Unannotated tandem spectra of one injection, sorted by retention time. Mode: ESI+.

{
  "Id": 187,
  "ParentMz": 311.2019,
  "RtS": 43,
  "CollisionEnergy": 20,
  "peakList": {"91.0545": 10000, "311.1996": 2695}
}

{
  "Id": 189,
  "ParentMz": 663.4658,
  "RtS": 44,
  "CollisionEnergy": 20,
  "peakList": {"663.4621": 10000}
}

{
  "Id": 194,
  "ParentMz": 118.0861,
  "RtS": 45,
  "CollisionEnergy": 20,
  "peakList": {"70.0650": 1565, "72.0809": 10000}
}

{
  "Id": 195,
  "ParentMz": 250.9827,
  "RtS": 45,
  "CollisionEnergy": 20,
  "peakList": {"196.9663": 4761, "223.9770": 10000, "241.9863": 9600}
}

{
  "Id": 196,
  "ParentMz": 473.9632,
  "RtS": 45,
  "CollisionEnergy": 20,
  "peakList": {"473.9589": 10000}
}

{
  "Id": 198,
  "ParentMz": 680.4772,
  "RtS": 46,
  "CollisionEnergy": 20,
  "peakList": {"607.3974": 1974, "608.3950": 1005, "663.4548": 10000, "664.4626": 4666, "665.4605": 1182}
}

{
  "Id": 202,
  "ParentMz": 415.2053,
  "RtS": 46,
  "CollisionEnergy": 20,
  "peakList": {"119.0863": 10000}
}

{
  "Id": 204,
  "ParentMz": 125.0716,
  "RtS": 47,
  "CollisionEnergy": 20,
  "peakList": {"84.0445": 5645, "125.0724": 10000}
}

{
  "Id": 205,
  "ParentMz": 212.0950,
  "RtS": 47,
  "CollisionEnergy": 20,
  "peakList": {"212.0960": 10000}
}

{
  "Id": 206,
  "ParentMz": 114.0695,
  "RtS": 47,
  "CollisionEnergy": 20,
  "peakList": {"70.0649": 7568, "114.0664": 10000}
}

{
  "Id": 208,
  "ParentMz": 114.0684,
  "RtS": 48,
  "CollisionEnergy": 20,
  "peakList": {"70.0649": 8394, "114.0673": 10000}
}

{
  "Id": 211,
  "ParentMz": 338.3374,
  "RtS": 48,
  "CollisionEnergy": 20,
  "peakList": {"90.0553": 10000, "338.3416": 8540}
}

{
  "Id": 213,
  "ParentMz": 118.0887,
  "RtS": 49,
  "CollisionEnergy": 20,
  "peakList": {"72.0811": 10000}
}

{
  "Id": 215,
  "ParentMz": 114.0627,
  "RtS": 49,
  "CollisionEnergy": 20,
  "peakList": {"70.0655": 9961, "114.0667": 10000}
}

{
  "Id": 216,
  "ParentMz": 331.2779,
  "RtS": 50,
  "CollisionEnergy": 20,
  "peakList": {"91.0543": 10000, "149.0251": 3508}
}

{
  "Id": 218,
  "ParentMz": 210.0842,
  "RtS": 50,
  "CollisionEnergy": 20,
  "peakList": {"89.0579": 8423, "168.0768": 10000}
}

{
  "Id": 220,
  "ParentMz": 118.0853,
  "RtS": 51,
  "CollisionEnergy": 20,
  "peakList": {"72.0805": 10000}
}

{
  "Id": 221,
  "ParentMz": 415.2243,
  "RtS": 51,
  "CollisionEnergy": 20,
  "peakList": {"119.0868": 10000}
}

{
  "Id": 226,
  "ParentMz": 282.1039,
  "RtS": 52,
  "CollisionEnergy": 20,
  "peakList": {"73.0283": 10000}
}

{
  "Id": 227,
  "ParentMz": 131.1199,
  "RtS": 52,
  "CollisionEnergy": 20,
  "peakList": {"86.0968": 10000, "89.0706": 2549}
}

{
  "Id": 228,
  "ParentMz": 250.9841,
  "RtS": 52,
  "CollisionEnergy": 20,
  "peakList": {"196.9664": 7383, "223.9773": 10000, "241.9884": 8276, "250.9872": 5684}
}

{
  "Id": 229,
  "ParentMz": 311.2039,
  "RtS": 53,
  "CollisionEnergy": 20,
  "peakList": {"91.0546": 10000, "149.0234": 2756, "311.2007": 4441}
}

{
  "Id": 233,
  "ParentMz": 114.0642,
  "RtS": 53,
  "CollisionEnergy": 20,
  "peakList": {"70.0650": 5483, "114.0670": 10000}
}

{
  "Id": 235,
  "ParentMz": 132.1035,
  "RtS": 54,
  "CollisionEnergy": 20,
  "peakList": {"86.0963": 10000}
}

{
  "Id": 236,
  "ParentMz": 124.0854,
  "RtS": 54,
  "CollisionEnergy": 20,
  "peakList": {"84.0456": 10000}
}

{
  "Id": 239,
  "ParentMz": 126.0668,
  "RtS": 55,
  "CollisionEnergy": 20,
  "peakList": {"84.0446": 10000}
}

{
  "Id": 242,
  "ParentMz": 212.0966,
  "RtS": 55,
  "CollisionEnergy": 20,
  "peakList": {"212.0944": 10000}
}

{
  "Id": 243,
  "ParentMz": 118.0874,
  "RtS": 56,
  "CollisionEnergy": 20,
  "peakList": {"70.0647": 2246, "72.0810": 10000}
}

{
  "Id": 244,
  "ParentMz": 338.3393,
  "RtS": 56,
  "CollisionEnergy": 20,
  "peakList": {"338.3413": 10000}
}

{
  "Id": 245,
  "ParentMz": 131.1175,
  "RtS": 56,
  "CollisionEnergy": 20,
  "peakList": {"86.0966": 10000}
}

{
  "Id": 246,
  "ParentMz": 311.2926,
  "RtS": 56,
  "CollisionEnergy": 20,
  "peakList": {"91.0541": 10000, "149.0252": 3848}
}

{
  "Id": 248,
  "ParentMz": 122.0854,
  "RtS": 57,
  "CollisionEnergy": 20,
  "peakList": {"122.0970": 10000}
}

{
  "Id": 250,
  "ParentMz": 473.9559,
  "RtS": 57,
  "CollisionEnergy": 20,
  "peakList": {"473.9584": 10000}
}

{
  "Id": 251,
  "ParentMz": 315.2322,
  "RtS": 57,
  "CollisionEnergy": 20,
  "peakList": {"91.0541": 10000, "149.0229": 4546, "315.2311": 4260}
}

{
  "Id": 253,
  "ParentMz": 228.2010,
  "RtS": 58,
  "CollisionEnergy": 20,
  "peakList": {"67.0542": 4399, "95.0853": 10000, "109.1014": 4924}
}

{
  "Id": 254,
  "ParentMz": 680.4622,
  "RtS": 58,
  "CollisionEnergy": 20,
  "peakList": {"607.3929": 2091, "663.4523": 10000, "664.4606": 4648, "665.4663": 1235}
}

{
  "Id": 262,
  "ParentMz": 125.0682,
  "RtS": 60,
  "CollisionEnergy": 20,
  "peakList": {"125.0709": 10000}
}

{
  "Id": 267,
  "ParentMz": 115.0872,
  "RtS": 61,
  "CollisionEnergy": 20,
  "peakList": {"70.0649": 6919, "72.0808": 10000}
}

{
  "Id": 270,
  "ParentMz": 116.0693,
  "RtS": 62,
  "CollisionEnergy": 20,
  "peakList": {"70.0650": 5830, "72.0805": 10000, "114.0678": 1956}
}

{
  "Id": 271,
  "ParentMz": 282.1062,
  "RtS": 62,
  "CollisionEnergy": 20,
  "peakList": {"73.0284": 10000}
}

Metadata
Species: Homo sapiens
Mass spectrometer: Bruker Impact II QqTOF
Method: HILIC; SeQuant ZIC-pHILIC Column; Bruker Impact II QqTOF
Clinical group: decompensated NAFLD-related cirrhosis
Material: serum
This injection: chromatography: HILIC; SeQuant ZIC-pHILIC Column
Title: Cirrhosis-related metabolomics study
